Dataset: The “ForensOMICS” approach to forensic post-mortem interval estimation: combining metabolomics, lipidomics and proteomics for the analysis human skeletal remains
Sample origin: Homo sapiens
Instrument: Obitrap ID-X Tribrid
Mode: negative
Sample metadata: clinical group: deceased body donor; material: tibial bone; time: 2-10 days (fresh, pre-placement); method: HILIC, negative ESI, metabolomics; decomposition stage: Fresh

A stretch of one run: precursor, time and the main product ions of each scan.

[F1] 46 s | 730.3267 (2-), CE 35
ProductMz	abundance (%)
1046.950	8
684.432	21
594.381	17
583.002	8
563.301	8
560.956	8
552.333	9
548.801	7
303.951	8
246.615	6
238.014	8
173.405	100
164.338	6
158.974	13
151.683	6
142.683	6

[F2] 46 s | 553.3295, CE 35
ProductMz	abundance (%)
430.363	49
268.982	48
253.101	49
160.142	52
158.975	100
156.859	48
100.933	80

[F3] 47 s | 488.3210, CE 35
ProductMz	abundance (%)
173.408	100
166.595	12
112.985	15
106.730	14
91.269	11
72.453	12
71.952	12

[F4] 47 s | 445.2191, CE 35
ProductMz	abundance (%)
293.171	6
284.989	5
240.927	9
144.917	6
126.142	6
112.985	100
104.986	6
68.995	39

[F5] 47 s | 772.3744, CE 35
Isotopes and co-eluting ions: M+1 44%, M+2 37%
ProductMz	abundance (%)
710.324	63
631.137	62
594.386	100
397.926	64
298.202	58
258.049	56
160.193	51
129.067	40
109.119	44
101.108	40
100.933	69

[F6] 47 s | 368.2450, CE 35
ProductMz	abundance (%)
333.904	17
324.092	100
296.098	38
268.066	36
251.998	21
233.975	19
224.076	85
182.789	21
105.047	25
64.899	19

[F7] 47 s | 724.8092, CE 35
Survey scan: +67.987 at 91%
ProductMz	abundance (%)
691.799	33
492.382	30
452.863	54
384.876	36
316.950	42
316.888	85
248.901	100
112.986	47

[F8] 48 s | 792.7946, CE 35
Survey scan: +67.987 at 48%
ProductMz	abundance (%)
698.161	78
637.396	75
510.823	81
510.776	69
482.557	83
452.861	73
316.885	82
303.883	81
248.899	100
180.082	63
174.202	57
170.155	64
162.923	64
104.962	50
104.958	67
86.892	36

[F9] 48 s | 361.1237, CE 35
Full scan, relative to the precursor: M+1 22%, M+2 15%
ProductMz	abundance (%)
188.290	5
173.412	10
173.404	52
129.620	5
122.449	6
122.199	6
98.199	5
95.195	5
94.175	5
91.886	5
86.734	6
61.988	100

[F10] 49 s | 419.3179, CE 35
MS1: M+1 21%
ProductMz	abundance (%)
357.282	38
192.175	19
148.956	37
96.110	21
89.024	100

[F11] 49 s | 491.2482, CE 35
ProductMz	abundance (%)
445.353	11
387.834	9
331.263	8
214.189	8
195.871	8
158.975	70
156.132	7
115.920	42
100.933	100

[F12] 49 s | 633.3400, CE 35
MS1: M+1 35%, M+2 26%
ProductMz	abundance (%)
594.426	85
500.970	77
498.868	86
454.309	79
430.297	73
230.767	100
205.844	73
135.850	75

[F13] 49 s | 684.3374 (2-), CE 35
ProductMz	abundance (%)
664.369	10
506.323	11
393.351	9
389.430	9
344.629	9
243.419	9
196.574	9
183.807	9
175.000	8
173.407	100
143.601	7
140.252	6
135.242	7
124.740	6
122.477	7
122.473	8
120.218	6

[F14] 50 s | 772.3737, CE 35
ProductMz	abundance (%)
734.571	56
611.720	51
467.475	48
412.963	46
354.960	53
331.282	43
245.793	43
158.975	100
135.116	34
120.059	32
115.920	39
104.915	40
101.904	27
100.933	86
93.946	21

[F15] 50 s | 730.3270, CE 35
ProductMz	abundance (%)
718.153	38
684.439	94
590.716	36
554.499	38
462.288	60
378.832	42
361.802	38
243.258	34
212.825	37
198.081	33
158.976	100
138.880	33
124.844	37
115.920	41
100.933	73

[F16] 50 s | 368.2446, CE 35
ProductMz	abundance (%)
364.761	15
359.786	20
324.092	100
312.022	16
303.717	18
296.097	39
268.065	30
251.998	16
224.076	40
211.893	17
183.050	22
144.919	15
105.905	16
98.017	15
70.948	14

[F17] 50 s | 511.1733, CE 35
ProductMz	abundance (%)
465.168	100
333.072	94
315.060	37
306.918	30
306.858	35
238.930	63
238.870	43
162.042	28
115.119	29
112.985	61
102.956	90

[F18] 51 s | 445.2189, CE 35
ProductMz	abundance (%)
386.853	5
318.711	5
268.152	5
207.159	6
149.926	5
119.920	5
112.985	100
108.144	5
104.953	10
86.090	5
68.995	29
68.979	5

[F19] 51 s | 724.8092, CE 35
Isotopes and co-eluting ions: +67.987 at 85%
ProductMz	abundance (%)
714.199	43
568.795	45
438.207	42
316.947	71
316.886	82
248.900	100
121.163	42
112.986	56

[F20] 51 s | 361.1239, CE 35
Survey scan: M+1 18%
ProductMz	abundance (%)
206.039	6
205.220	7
173.410	46
173.401	24
159.562	6
137.295	6
122.564	8
104.523	6
91.165	6
76.681	6
61.988	100

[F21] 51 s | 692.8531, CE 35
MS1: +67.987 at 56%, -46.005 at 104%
ProductMz	abundance (%)
646.531	100
363.067	44
289.137	45
90.969	46

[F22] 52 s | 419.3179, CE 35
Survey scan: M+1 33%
ProductMz	abundance (%)
417.477	24
357.281	37
284.929	29
282.038	21
246.090	20
216.944	32
171.181	21
148.956	34
147.915	20
99.906	22
95.985	22
89.024	100

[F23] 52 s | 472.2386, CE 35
ProductMz	abundance (%)
309.042	100
288.972	86
243.768	79
229.220	89
141.005	83

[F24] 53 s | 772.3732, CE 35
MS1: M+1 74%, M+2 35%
ProductMz	abundance (%)
724.717	66
616.358	58
425.986	63
281.963	53
180.925	50
158.974	100
132.906	44
115.920	90
112.917	37
104.973	43
100.933	63

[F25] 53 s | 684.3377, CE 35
ProductMz	abundance (%)
374.652	28
364.794	32
351.750	31
274.779	25
145.051	30
112.985	100
110.043	29
90.048	31

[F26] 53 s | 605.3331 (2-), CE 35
ProductMz	abundance (%)
587.307	13
522.437	12
513.582	12
380.597	10
379.992	10
348.411	13
302.712	12
279.643	10
217.744	10
173.409	100
160.283	9
158.975	42
149.199	9
146.561	9
140.513	9
131.725	9
121.412	7
119.611	6
119.273	7
116.164	8
115.920	10
113.930	8

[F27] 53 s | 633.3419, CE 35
ProductMz	abundance (%)
526.164	85
495.323	81
384.652	77
329.191	91
231.845	77
198.989	92
169.827	83
105.043	98
87.965	100

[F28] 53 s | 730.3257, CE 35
ProductMz	abundance (%)
699.726	87
684.440	83
672.712	74
632.511	93
623.923	88
311.091	89
280.702	92
158.975	100
114.153	73
104.108	70
89.017	62

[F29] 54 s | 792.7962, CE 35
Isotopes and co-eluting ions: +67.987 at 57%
ProductMz	abundance (%)
702.140	69
675.909	75
384.873	86
248.899	100
246.983	67
185.187	51
171.855	51
129.051	50
119.022	49
114.071	40
112.985	58
104.948	60
103.854	33
100.909	34

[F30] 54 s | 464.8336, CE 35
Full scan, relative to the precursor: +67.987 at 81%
ProductMz	abundance (%)
407.488	19
396.846	20
361.854	16
345.331	16
328.860	49
260.872	100
105.875	15

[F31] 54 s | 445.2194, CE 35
ProductMz	abundance (%)
422.301	5
281.113	5
252.199	6
112.985	100
105.006	5
68.995	38

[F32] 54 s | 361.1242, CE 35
ProductMz	abundance (%)
248.699	6
190.635	6
173.412	19
173.403	36
125.641	6
123.382	7
120.993	6
100.664	5
99.436	7
79.386	6
64.389	5
63.750	6
61.988	100

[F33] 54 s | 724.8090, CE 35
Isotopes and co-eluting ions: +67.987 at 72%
ProductMz	abundance (%)
657.093	44
452.862	46
401.769	38
401.740	45
386.682	49
316.948	53
316.886	100
248.900	82
191.029	44
112.986	72

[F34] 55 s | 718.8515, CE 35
ProductMz	abundance (%)
570.904	77
515.762	63
489.157	72
440.170	64
340.957	63
289.990	57
286.892	57
255.126	60
240.043	59
174.956	100
127.977	66
92.971	59
92.896	64

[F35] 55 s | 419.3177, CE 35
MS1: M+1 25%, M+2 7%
ProductMz	abundance (%)
375.273	36
357.281	42
264.115	22
148.955	28
116.045	20
105.037	23
89.024	100

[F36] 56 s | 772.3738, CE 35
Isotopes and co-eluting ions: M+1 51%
ProductMz	abundance (%)
594.382	55
524.541	33
462.286	37
436.065	30
397.787	30
161.178	27
158.974	100
142.883	22
123.989	21
105.011	19
102.943	20
100.933	32

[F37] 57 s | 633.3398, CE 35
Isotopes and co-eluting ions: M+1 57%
ProductMz	abundance (%)
572.752	89
541.150	85
523.374	92
509.057	88
273.006	86
259.913	92
200.779	83
191.855	83
185.041	86
173.941	100
144.124	82

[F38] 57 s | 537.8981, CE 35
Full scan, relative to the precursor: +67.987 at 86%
ProductMz	abundance (%)
235.204	87
129.975	100
113.015	97
90.915	87
81.997	91

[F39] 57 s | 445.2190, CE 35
ProductMz	abundance (%)
280.881	5
221.042	5
171.075	5
112.985	100
105.019	6
82.091	4
68.995	28

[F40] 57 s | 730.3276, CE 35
ProductMz	abundance (%)
684.434	100
600.502	52
462.287	69
426.701	46
413.871	59
369.863	45
282.020	58
180.799	40
142.079	41
115.921	53
104.998	74
100.934	71
